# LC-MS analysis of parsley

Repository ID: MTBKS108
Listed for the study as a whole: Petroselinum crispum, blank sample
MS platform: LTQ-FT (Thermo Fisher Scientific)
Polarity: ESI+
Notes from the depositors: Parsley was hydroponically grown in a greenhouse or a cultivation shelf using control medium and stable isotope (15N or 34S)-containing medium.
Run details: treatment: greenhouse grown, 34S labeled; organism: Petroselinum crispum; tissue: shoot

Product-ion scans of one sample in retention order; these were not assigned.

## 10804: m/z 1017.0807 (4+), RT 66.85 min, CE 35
# +++ (> 30 %)
310.0054; 855.3839; 856.2943; 889.4587; 999.2557; 1000.2396
# ++ (5–30 %)
529.3232; 708.8282; 765.6160; 837.4807; 838.4968; 970.5452; 1147.5819; 1198.8350

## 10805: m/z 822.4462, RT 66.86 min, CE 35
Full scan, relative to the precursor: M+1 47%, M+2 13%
# +++ (> 30 %)
608.3796
# ++ (5–30 %)
446.4009; 458.8708; 464.4056; 480.8742; 607.0120; 616.8237; 661.8880; 752.3196; 769.8521; 770.4622; 779.4971; 787.9818; 790.0350

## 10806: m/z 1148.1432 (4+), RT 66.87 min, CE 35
# +++ (> 30 %)
876.6206; 925.9994; 961.4871; 1334.3027; 1369.8302
# ++ (5–30 %)
826.7317; 905.0919; 917.2708; 926.7513; 1335.0012; 1370.6941; 1419.1787; 1419.8197; 1469.1046

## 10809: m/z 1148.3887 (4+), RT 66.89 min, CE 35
# +++ (> 30 %)
876.5229; 961.3806; 1334.4324; 1369.8120
# ++ (5–30 %)
770.3229; 826.9575; 905.1193; 926.1420; 962.0798; 1357.9774; 1419.1814; 1419.8953; 1468.8007; 1525.3965

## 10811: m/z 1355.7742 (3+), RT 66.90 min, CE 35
# +++ (> 30 %)
1198.0497; 1247.1979; 1796.4143
# ++ (5–30 %)
1183.1812; 1218.8325; 1231.7589; 1296.9457; 1303.9132; 1337.7413; 1403.7424; 1460.2245; 1590.6395; 1647.9976; 1846.9060

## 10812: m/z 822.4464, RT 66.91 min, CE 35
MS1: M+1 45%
# +++ (> 30 %)
608.3442
# ++ (5–30 %)
446.2496; 463.3174; 464.4456; 587.8906; 607.4150; 751.5939; 752.5148; 766.0917; 766.7632; 769.7405; 770.3585; 805.4860
# + (≤ 5 %)
799.2846

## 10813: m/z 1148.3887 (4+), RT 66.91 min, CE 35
# +++ (> 30 %)
876.6843; 926.2217; 962.0111; 1335.0721; 1335.9530; 1371.2579; 1420.5493
# ++ (5–30 %)
770.5970; 827.5677; 961.3300; 1370.5367; 1421.4069; 1469.5984; 1470.5587

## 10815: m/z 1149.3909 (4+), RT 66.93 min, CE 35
# +++ (> 30 %)
876.7113; 926.1929; 962.2018; 1335.5928; 1370.6692; 1371.5717
# ++ (5–30 %)
827.1311; 961.4824; 1334.7850; 1336.3905; 1420.1774; 1420.7853; 1421.3999; 1470.4774

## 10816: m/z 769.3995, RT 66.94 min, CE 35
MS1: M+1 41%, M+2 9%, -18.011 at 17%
# +++ (> 30 %)
752.4661
# ++ (5–30 %)
235.2000; 464.4398; 525.0074; 555.5110; 590.1617; 608.5329; 612.2023; 623.6167; 635.8574; 678.7689; 690.8848; 726.6158; 746.3288

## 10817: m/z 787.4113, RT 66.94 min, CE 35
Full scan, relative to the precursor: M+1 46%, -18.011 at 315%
# +++ (> 30 %)
287.1449
# ++ (5–30 %)
271.0682; 527.3834; 568.9450; 611.4733; 619.1673; 655.1627; 671.5441; 742.9251; 748.8529; 751.4280; 753.2956; 769.3439; 778.9484

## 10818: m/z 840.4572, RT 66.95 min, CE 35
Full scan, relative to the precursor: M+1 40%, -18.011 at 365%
# +++ (> 30 %)
560.3929; 664.3254; 677.0861; 706.1306; 735.5029; 741.4628; 773.5652; 778.2586; 786.3237; 808.3187
# ++ (5–30 %)
423.2745; 446.5187; 559.1760; 823.0165

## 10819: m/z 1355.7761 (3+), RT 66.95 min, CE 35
# +++ (> 30 %)
1198.9402; 1248.4526; 1649.1074; 1797.5477; 1798.2029
# ++ (5–30 %)
1184.1783; 1198.2726; 1232.3655; 1247.5747; 1304.7927; 1405.0228; 1461.3219; 1796.9259; 1848.1578

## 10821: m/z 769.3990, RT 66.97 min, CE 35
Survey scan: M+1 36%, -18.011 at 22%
# +++ (> 30 %)
608.4643; 684.2009; 752.2819
# ++ (5–30 %)
413.2571; 426.2182; 436.2833; 480.3416; 537.6927; 587.8403; 590.1121; 599.2068; 626.9600; 734.5880; 740.3553

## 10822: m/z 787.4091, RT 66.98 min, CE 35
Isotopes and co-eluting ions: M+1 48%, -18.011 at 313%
# +++ (> 30 %)
287.1515; 769.2593
# ++ (5–30 %)
270.9259; 273.2397; 597.4169; 611.2394; 625.4252; 651.0273; 655.0466; 689.0718; 696.9119; 708.5575; 740.2501; 770.8253

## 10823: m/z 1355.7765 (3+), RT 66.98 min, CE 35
# +++ (> 30 %)
1198.9034; 1797.8318
# ++ (5–30 %)
1219.6543; 1232.1860; 1232.8169; 1247.5603; 1248.2219; 1248.8831; 1304.9807; 1404.6010; 1648.6848; 1649.5984; 1796.9236; 1848.2805

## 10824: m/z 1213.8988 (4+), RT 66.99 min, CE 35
# +++ (> 30 %)
1481.7382
# ++ (5–30 %)
1102.5150; 1265.9919; 1475.1754; 1476.0970; 1775.9027
# + (≤ 5 %)
922.1541; 1067.3850; 1294.2855; 1295.1614; 1426.8815; 1748.3093; 1963.0790; 1989.0084

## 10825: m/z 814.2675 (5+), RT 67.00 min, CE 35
# +++ (> 30 %)
721.0014; 765.4846; 766.1557; 786.8295; 831.8262; 879.1485; 959.8752; 1076.7771; 1120.1591
# ++ (5–30 %)
701.2283; 778.3598; 851.3478; 898.7642; 1061.6534

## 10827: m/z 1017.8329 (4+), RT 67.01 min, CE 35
# +++ (> 30 %)
878.9655; 914.3068; 970.9202; 1002.2972; 1054.9979; 1063.8180; 1120.1102; 1154.9186; 1155.9630; 1183.3861; 1219.2637; 1247.1814; 1268.8533
# ++ (5–30 %)
912.3219

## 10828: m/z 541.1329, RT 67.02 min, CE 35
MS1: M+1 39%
# +++ (> 30 %)
229.0761; 231.0857; 255.1176; 273.0943; 359.0535; 377.1184
# ++ (5–30 %)
213.1790; 291.2637; 315.1066; 355.3754; 381.3128; 395.2477; 522.6155; 523.3231

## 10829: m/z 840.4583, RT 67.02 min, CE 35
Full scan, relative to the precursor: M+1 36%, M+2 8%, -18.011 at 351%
# +++ (> 30 %)
829.3566
# ++ (5–30 %)
357.1615; 442.0400; 643.0671; 673.9975; 678.3698; 686.1663; 707.7890; 708.6280; 741.6948; 778.2923; 781.7792; 794.4207; 822.2392

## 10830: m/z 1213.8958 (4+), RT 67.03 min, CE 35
# +++ (> 30 %)
1399.0671; 1481.5970
# ++ (5–30 %)
943.2407; 966.4404; 1061.2974; 1073.2225; 1094.5861; 1133.7961; 1267.2280; 1337.9364; 1341.2856; 1361.3672; 1393.0580; 1415.7284

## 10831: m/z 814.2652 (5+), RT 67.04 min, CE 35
# +++ (> 30 %)
520.0701; 765.5828
# ++ (5–30 %)
511.2593; 652.3893; 736.9891; 770.9577; 779.3904; 832.2690; 836.1050; 914.0311; 975.6107; 1027.8071; 1032.3103; 1061.0155

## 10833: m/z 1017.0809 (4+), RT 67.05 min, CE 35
# +++ (> 30 %)
854.2538; 1000.7551
# ++ (5–30 %)
308.0423; 761.8713; 815.7472; 836.3505; 855.4967; 857.1577; 888.6067; 937.1790; 998.1454; 999.2164; 1093.7672; 1183.0753

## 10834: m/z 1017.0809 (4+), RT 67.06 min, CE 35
# +++ (> 30 %)
765.7404; 836.8547; 855.1506; 878.8278; 879.9503; 914.5317; 957.1609; 971.2212; 987.8088; 1063.5194; 1120.1407; 1154.7532; 1183.8914; 1269.0171

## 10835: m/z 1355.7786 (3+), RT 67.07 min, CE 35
# +++ (> 30 %)
1198.2488; 1796.8995
# ++ (5–30 %)
1183.3562; 1218.9011; 1232.1443; 1247.1282; 1247.8564; 1304.3684; 1403.7183; 1404.4178; 1460.9557; 1534.1143; 1648.2782; 1847.4025

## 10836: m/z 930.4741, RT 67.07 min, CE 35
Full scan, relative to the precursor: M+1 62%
# +++ (> 30 %)
768.3366
# ++ (5–30 %)
645.3694; 679.3819; 750.3644; 894.4684
# + (≤ 5 %)
733.4431; 792.4022; 876.4319

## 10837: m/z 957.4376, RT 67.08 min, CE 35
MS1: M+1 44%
# +++ (> 30 %)
795.3414
# ++ (5–30 %)
672.4214; 706.4864; 777.3317
# + (≤ 5 %)
837.2537; 903.3464; 921.3109

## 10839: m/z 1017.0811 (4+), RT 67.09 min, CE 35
# +++ (> 30 %)
308.1661; 470.4559; 780.6826; 836.4873; 854.2379; 855.4747; 998.3306; 999.7412; 1498.6760
# ++ (5–30 %)
689.7133; 692.4244; 725.0428; 825.3306; 909.5302

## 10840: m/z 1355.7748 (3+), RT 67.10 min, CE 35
# +++ (> 30 %)
1198.2532; 1796.9530
# ++ (5–30 %)
1183.3970; 1231.8921; 1247.2676; 1247.9208; 1303.9175; 1404.4264; 1460.5693; 1534.2128; 1647.8173; 1648.5424; 1796.2460; 1847.3274

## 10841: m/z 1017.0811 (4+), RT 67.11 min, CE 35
# +++ (> 30 %)
766.1445; 879.5558; 970.8629; 1063.9586; 1120.4209; 1154.5920; 1183.6531; 1247.5968; 1268.7361
# ++ (5–30 %)
719.0486; 778.5048; 957.3748; 971.6343; 1212.5490
